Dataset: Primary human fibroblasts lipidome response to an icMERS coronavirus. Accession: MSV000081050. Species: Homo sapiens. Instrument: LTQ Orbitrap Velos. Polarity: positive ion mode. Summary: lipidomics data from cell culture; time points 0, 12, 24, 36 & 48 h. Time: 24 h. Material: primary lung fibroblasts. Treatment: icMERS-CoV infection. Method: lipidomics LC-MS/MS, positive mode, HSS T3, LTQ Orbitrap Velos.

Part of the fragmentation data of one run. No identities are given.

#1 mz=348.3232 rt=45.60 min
m/z;abundance
154.1741;265
181.9988;182
201.1443;202
268.2765;233
271.2160;207
277.8950;428
288.0830;999
289.1457;216
330.3754;804
331.4006;926

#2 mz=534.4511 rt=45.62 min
m/z;abundance
447.4238;210
474.5160;197
476.7858;203
478.3188;520
489.3902;400
499.4674;498
516.4194;837
517.5151;999
518.7906;236
525.6012;503

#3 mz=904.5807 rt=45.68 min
m/z;abundance
286.9450;999
599.5762;276
618.6182;140
623.3791;160
625.6273;829
626.6174;483
763.5256;145
869.8267;141
886.6154;317
887.8296;261

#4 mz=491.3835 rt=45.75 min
m/z;abundance
123.0957;66
305.3722;66
417.4557;70
431.4598;209
433.4319;180
446.3860;222
455.5376;119
473.4254;999
474.3283;264
483.0717;75

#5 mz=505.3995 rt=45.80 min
m/z;abundance
214.0956;97
406.4588;90
407.2681;90
445.4455;93
448.3636;245
449.3456;104
459.5228;85
487.4064;999
488.4146;182
496.8913;310

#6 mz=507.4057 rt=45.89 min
m/z;abundance
132.0581;88
271.1958;69
447.5384;77
448.4441;77
461.5566;86
462.4472;96
471.5705;116
477.5410;121
489.5303;999
490.5833;211

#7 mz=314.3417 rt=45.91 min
m/z;abundance
117.0716;42
296.3229;999

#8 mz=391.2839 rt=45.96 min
m/z;abundance
113.0605;297
148.9626;999
166.9796;195
261.1024;124
279.1660;880

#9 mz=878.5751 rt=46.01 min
m/z;abundance
286.9200;528
619.7955;121
625.4248;130
791.4844;999
792.5030;249
816.4084;287
818.8055;112
826.7314;155
860.9080;205
861.5206;150

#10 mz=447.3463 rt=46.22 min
m/z;abundance
85.0704;316
99.0424;211
141.0235;999
148.9285;64
289.0918;943
307.1656;813

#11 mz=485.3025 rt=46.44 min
m/z;abundance
229.1447;101
233.2196;91
341.2576;93
354.3219;113
425.4427;112
427.4382;122
440.4754;142
443.3419;174
466.6850;377
467.5438;999

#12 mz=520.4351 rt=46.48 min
m/z;abundance
264.3138;130
433.4975;99
435.2690;62
447.4691;353
455.5117;68
475.4812;142
485.7325;65
502.5129;751
503.3829;999
512.1163;222

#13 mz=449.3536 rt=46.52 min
m/z;abundance
85.0726;312
99.0389;237
141.0357;999
142.0718;642
143.1490;204
289.1906;289
290.1758;805
291.1519;769
308.2275;374
309.2236;477

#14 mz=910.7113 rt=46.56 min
m/z;abundance
283.0358;260
649.7048;464
650.6502;999
651.7579;549
725.9879;184
824.5654;234
825.6182;210
826.5996;755
850.6924;181
892.7858;317

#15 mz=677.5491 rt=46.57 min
m/z;abundance
184.0732;999
185.0767;282
186.0775;119

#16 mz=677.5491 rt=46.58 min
m/z;abundance
184.0305;999
185.0293;339
186.0245;173
659.6636;170

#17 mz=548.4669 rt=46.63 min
m/z;abundance
219.2410;150
264.3020;217
313.3302;333
488.4471;106
489.5323;140
493.4538;595
530.5765;999
531.4514;381
539.7480;120
540.4155;89

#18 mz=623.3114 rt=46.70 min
m/z;abundance
249.3039;42
267.2213;527
322.0302;319
604.9889;66
606.2587;999

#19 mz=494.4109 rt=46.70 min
m/z;abundance
126.8597;375
308.7511;337
439.2042;999
444.6869;311

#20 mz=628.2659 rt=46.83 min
m/z;abundance
314.3415;999
315.3449;169
628.2672;116

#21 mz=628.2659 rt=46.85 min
m/z;abundance
314.3468;999
315.3226;263
340.3900;57
341.3474;66
609.7361;46
610.5951;45
611.4922;107

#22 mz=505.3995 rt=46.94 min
m/z;abundance
265.3287;67
375.6930;83
379.3912;141
382.2323;120
403.8363;78
445.4994;99
469.4912;168
487.4513;999
488.5818;120
492.3961;86

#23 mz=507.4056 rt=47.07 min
m/z;abundance
250.2730;116
252.9525;95
329.3672;71
447.4189;125
448.4047;115
461.9265;80
488.7119;202
489.4835;999
490.5524;192
495.3469;89

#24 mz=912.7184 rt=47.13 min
m/z;abundance
651.8643;253
652.6974;999
671.7630;139
793.5784;613
825.8277;242
827.7911;385
828.6275;289
831.6358;179
853.1608;142
854.7553;153

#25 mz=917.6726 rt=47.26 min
m/z;abundance
469.3580;516
470.3553;999
471.3394;622

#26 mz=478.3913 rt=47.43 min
m/z;abundance
140.0577;48
423.2466;55
433.3769;198
461.4413;999

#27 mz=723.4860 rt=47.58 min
m/z;abundance
365.4191;100
538.6178;273
541.5586;141
599.6528;145
625.6687;172
663.5525;135
664.6230;999
665.6480;562
705.7028;160
706.6423;142

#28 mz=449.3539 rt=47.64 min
m/z;abundance
99.0322;189
141.0150;689
142.0259;492
143.1237;142
289.0242;387
290.1277;999
291.1259;894
308.1831;150
309.1670;172
431.4203;160

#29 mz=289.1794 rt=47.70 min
m/z;abundance
106.0456;289
149.1275;121
217.9633;81
228.2392;179
243.2051;144
247.3116;84
253.2871;125
257.2214;123
271.2864;999
272.2320;171

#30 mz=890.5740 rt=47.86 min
m/z;abundance
287.0680;645
288.1724;320
630.8351;369
726.7725;365
803.7551;857
813.6718;525
830.9177;305
831.8666;999
832.6777;498
872.8192;776

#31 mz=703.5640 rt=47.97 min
m/z;abundance
183.9991;999
184.9921;282
185.9941;91
645.4492;63
685.6278;168

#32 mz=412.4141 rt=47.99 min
m/z;abundance
109.1019;60
123.0975;135
167.1613;186
301.2279;390
352.3730;156
353.4253;77
377.4528;999
394.4677;909
395.4335;778
404.1906;68

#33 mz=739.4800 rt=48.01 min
m/z;abundance
265.3102;61
503.4273;109
556.5771;138
598.6500;65
603.6248;75
679.4366;46
680.5049;999
681.6438;59
721.7305;57

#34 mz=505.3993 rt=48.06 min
m/z;abundance
283.0180;131
305.1867;121
344.2744;169
445.5406;212
447.2866;148
460.5543;174
469.5320;202
477.4903;181
487.5464;999
496.9672;252

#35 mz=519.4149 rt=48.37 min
m/z;abundance
253.2266;54
313.2402;65
377.6863;57
459.4790;69
463.3998;75
477.5515;66
483.4616;145
501.4975;999
502.4334;154
503.3059;74

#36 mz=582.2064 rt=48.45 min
m/z;abundance
237.0675;409
311.1417;61
371.2302;81
533.2065;999
564.6118;76

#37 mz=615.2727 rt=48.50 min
m/z;abundance
239.2336;212
240.2260;52
241.3015;65
342.0809;125
596.5630;51
598.1945;999

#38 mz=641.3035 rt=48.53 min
m/z;abundance
353.4308;372
495.7962;171
500.6680;286
517.5624;999
585.5657;506
595.8350;188
611.5279;153
622.6626;268
623.6004;605
624.4974;466

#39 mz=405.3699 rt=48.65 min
m/z;abundance
167.1086;44
293.2635;999
294.2414;131
387.3604;136

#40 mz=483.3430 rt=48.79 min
m/z;abundance
329.3090;641
343.3096;495
344.3475;86
425.4454;85
427.3759;112
438.4977;111
447.4712;76
465.4955;999
466.5085;803
474.8365;114

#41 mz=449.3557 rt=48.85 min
m/z;abundance
85.0421;193
99.0262;180
141.0766;703
142.0890;634
143.1487;175
289.1696;547
290.1832;967
291.1648;999
309.2105;214
431.4705;579

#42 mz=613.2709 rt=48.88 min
m/z;abundance
239.2039;356
340.0398;204
594.5433;40
596.1781;999

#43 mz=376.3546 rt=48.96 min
m/z;abundance
164.9462;219
316.0566;224
317.2185;153
334.3408;134
346.7688;151
348.3652;147
357.3336;140
358.3433;999
359.3296;328
360.4221;194

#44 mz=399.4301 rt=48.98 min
m/z;abundance
199.0332;89
255.1643;123
273.2540;44
299.1118;661
354.3763;999
381.3720;221
382.3096;62
399.4253;66

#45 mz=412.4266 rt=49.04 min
m/z;abundance
171.0053;94
189.0159;248
301.1405;999

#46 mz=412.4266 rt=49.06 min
m/z;abundance
123.0820;50
167.0183;52
189.0990;52
301.2054;999
328.3597;70
338.4153;130
356.4177;61
357.2247;81
370.4026;68
395.3987;915

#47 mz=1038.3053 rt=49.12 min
m/z;abundance
340.0844;145
636.3506;47
664.3731;999
682.3188;727
1020.9971;67

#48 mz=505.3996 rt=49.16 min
m/z;abundance
130.1077;85
235.1465;76
431.5119;105
445.4463;80
449.5115;277
469.5130;146
486.8292;83
487.5111;999
488.4612;252
496.8643;109

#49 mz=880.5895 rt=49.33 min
m/z;abundance
287.0294;999
556.9197;119
597.2054;85
603.7559;103
702.5596;117
792.2086;128
793.6087;902
794.5945;88
804.8044;104
862.8506;247

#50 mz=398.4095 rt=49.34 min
m/z;abundance
96.0909;340
97.1009;396
159.9655;281
302.2137;302
368.3871;999
379.0887;290
380.3890;585

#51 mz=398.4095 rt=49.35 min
m/z;abundance
199.1213;124
250.1494;60
285.2152;61
287.2469;85
299.2575;999
338.3808;59
342.3751;82
356.2095;52
380.4340;856
381.3974;580

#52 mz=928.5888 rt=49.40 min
m/z;abundance
645.3588;637
646.4357;999
649.6776;314
650.4964;328
651.6253;363
686.6021;620
766.6859;295
786.5302;311
910.7460;337
911.6492;859

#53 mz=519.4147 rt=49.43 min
m/z;abundance
221.1136;75
262.2599;146
263.2116;195
393.2218;60
445.4664;62
461.4747;88
463.2581;103
489.4752;74
501.5802;999
502.4870;94

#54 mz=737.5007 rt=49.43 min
m/z;abundance
184.0732;999
185.0765;92
552.5037;129
596.4724;124
639.4238;47

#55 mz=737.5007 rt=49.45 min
m/z;abundance
184.0412;89
551.6711;116
552.6146;999
595.6037;52
596.6020;340
679.7511;61

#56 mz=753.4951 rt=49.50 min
m/z;abundance
183.9737;999
607.6459;222
612.0018;280
647.4601;348
663.8132;214
692.4719;275
693.5867;259
694.6239;439
710.7651;215
735.9684;497

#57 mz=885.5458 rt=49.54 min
m/z;abundance
282.9898;999
603.5701;499
625.5936;665
643.6269;81

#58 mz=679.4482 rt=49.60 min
m/z;abundance
184.0087;194
567.3822;162
607.4613;48
623.4656;999

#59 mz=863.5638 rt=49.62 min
m/z;abundance
521.5385;134
538.6655;83
539.6275;145
581.3804;211
603.6600;673
677.8537;81
678.6182;999
804.7913;191
805.6320;75
845.8038;302

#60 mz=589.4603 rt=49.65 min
m/z;abundance
339.3098;346
341.3408;368
529.5511;220
531.6375;988
533.5587;121
543.5847;107
544.6924;95
553.8998;123
570.9940;260
571.6614;999

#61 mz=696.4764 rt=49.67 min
m/z;abundance
420.2550;46
476.3361;67
640.4760;134
648.5179;713
679.3953;999

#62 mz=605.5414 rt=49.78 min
m/z;abundance
247.2497;255
248.2807;180
249.2627;202
265.2246;999
322.3979;164
323.2800;296
531.4771;206
549.5592;220
587.6190;508
588.4785;186

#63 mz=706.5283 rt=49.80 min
m/z;abundance
184.0057;999
185.0103;278
186.0063;133

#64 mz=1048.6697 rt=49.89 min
m/z;abundance
884.7521;156
885.6956;999
886.7135;813
887.7205;148

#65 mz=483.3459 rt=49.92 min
m/z;abundance
137.1329;11
159.0229;11
171.0052;23
189.0168;16
216.1383;104
296.3304;11
329.1711;85
343.1870;61
464.4742;12
483.3430;999

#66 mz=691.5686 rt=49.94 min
m/z;abundance
184.0734;999
185.0769;267
186.0777;115

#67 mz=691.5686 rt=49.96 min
m/z;abundance
183.9878;999
184.9894;363
186.0336;145
673.6223;191

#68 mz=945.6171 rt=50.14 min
m/z;abundance
319.1668;214
497.7199;81
627.7375;999
628.8072;61
870.4203;80
886.8540;73
887.8567;136
926.6528;81
927.8894;168
928.7244;78

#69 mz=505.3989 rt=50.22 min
m/z;abundance
161.1724;53
175.1611;61
298.8685;103
417.1326;66
447.4182;153
460.4051;83
487.5764;999
488.4504;159
489.1989;55
497.1938;97

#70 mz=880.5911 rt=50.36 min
m/z;abundance
184.0454;65
184.0733;999
185.0762;104
248.2971;62
315.0209;59
329.8838;68
366.3718;64
509.2042;96
613.6740;81
793.4719;369

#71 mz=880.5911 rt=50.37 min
m/z;abundance
184.0991;114
301.0899;105
581.5775;59
617.5180;78
793.6437;999
794.6576;256
822.7938;334
846.1163;64
862.7790;348
863.6447;71

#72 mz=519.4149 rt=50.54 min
m/z;abundance
375.4532;336
393.3228;496
423.3899;501
431.3890;361
459.2868;587
461.5323;504
474.1340;551
502.6932;999
510.3862;393
511.0821;384

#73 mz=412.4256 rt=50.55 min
m/z;abundance
109.1003;45
171.0047;159
189.0157;510
300.3262;481
301.1409;999
301.3293;51
352.3288;42
370.4051;204
381.4205;41
394.4034;181

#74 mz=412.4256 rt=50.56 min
m/z;abundance
123.0832;62
189.0866;98
300.3549;610
301.2272;874
328.3749;158
352.3954;170
371.4441;101
377.3397;109
394.4194;999
395.4421;625

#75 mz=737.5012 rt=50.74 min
m/z;abundance
184.0732;206
299.1432;106
317.1531;47
327.1745;134
345.1830;40
605.3734;45
639.4399;999
661.4361;45

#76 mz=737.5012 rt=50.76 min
m/z;abundance
552.6309;199
639.5648;999
678.7079;57
679.6089;199

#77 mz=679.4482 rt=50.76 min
m/z;abundance
184.0735;94
493.2502;68
494.2535;160
496.2689;84
549.3124;197
550.3163;832
552.3320;76
605.3755;107
606.3789;999
662.4414;438

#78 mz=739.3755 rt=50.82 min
m/z;abundance
184.0104;111
365.4427;42
598.6778;191
641.5043;776
679.5735;61
680.5881;103
681.6040;47
721.0435;49
722.3727;999

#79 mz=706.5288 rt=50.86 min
m/z;abundance
183.9847;999
185.0794;242
186.0204;114

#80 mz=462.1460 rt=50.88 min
m/z;abundance
149.0447;235
150.0444;81
167.0555;59
223.0643;55
225.0428;50
341.0174;313
342.0179;999
359.0284;354
360.0287;943
430.0893;330

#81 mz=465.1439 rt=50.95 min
m/z;abundance
149.0450;234
151.0423;107
341.0108;137
342.0172;161
343.0178;308
344.0156;999
360.0279;243
361.0263;440
362.0269;977
432.0842;324

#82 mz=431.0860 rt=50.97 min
m/z;abundance
341.1021;211
342.0999;312
343.0700;999
359.0966;45
360.0971;65
361.0725;229

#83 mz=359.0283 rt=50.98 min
m/z;abundance
107.0818;298
147.0580;210
163.0456;277
201.2157;247
219.1973;212
317.0748;215
323.2817;241
332.1884;319
341.2585;999
350.9548;253

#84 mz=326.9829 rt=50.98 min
m/z;abundance
310.9620;10
311.9605;7
326.9844;999

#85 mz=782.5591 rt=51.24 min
m/z;abundance
183.9674;999
184.9678;196
186.0798;66
628.6215;97
641.5529;40
723.5195;162
765.6633;58

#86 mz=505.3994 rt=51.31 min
m/z;abundance
361.4311;57
375.2776;65
379.1486;88
445.4305;212
447.5245;159
459.3917;126
460.6635;68
487.5735;999
488.5849;266
497.3765;277

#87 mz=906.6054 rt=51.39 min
m/z;abundance
309.3025;478
355.0897;687
629.6164;929
830.4579;484
846.7783;824
848.6608;694
863.5209;603
888.1437;975
888.8916;999
889.7586;893

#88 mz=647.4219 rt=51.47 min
m/z;abundance
479.2344;71
535.2970;555
591.3594;999
647.4219;839

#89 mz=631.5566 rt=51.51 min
m/z;abundance
163.0552;141
267.2409;153
268.2093;184
272.1857;172
289.2054;206
290.2973;189
345.2448;591
346.2787;999
347.2552;213
556.5106;176

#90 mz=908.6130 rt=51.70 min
m/z;abundance
283.0746;93
343.1074;75
356.2667;76
603.8613;287
627.7924;164
649.7338;999
724.0342;96
813.4931;69
850.6215;154
890.9013;190

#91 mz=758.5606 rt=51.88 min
m/z;abundance
184.0058;999
185.0152;190
186.0333;109
604.6522;128

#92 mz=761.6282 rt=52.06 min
m/z;abundance
184.0306;999
185.0474;170
576.6036;135
620.7718;83
703.6851;76
718.6277;86
743.7626;69

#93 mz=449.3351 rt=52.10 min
m/z;abundance
85.0718;183
141.0621;402
142.0630;323
143.1516;128
289.1574;203
290.1334;417
291.2263;452
309.1851;250
413.4868;141
431.4118;999

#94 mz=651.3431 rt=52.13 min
m/z;abundance
277.2344;109
295.2531;829
322.0180;414
634.2773;999

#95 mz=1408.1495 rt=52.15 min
m/z;abundance
703.7393;830
704.6611;999
705.6296;213
718.6951;42
886.7323;507
887.7163;761
888.6857;188

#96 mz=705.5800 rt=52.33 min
m/z;abundance
184.0734;999
185.0768;255
186.0776;101

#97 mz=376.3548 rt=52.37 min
m/z;abundance
184.0566;262
223.2563;125
302.3120;133
306.3215;263
318.3004;162
319.2691;141
340.4218;244
358.3376;939
359.3607;999
374.7417;147

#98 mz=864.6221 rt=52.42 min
m/z;abundance
184.0928;51
540.6873;225
651.6342;55
679.7042;999
749.5392;53
779.8269;47
805.6565;72
806.6806;586
846.5524;125
847.6336;106

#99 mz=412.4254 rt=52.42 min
m/z;abundance
171.0048;112
189.0157;281
299.3510;41
300.3258;307
301.1407;999
324.3611;77
366.4093;668
370.3678;623
394.4028;328

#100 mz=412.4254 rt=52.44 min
m/z;abundance
300.3438;137
301.1805;402
352.3966;97
366.4480;210
370.4083;932
376.4055;105
383.3904;97
384.4662;999
394.4273;834
395.4390;229
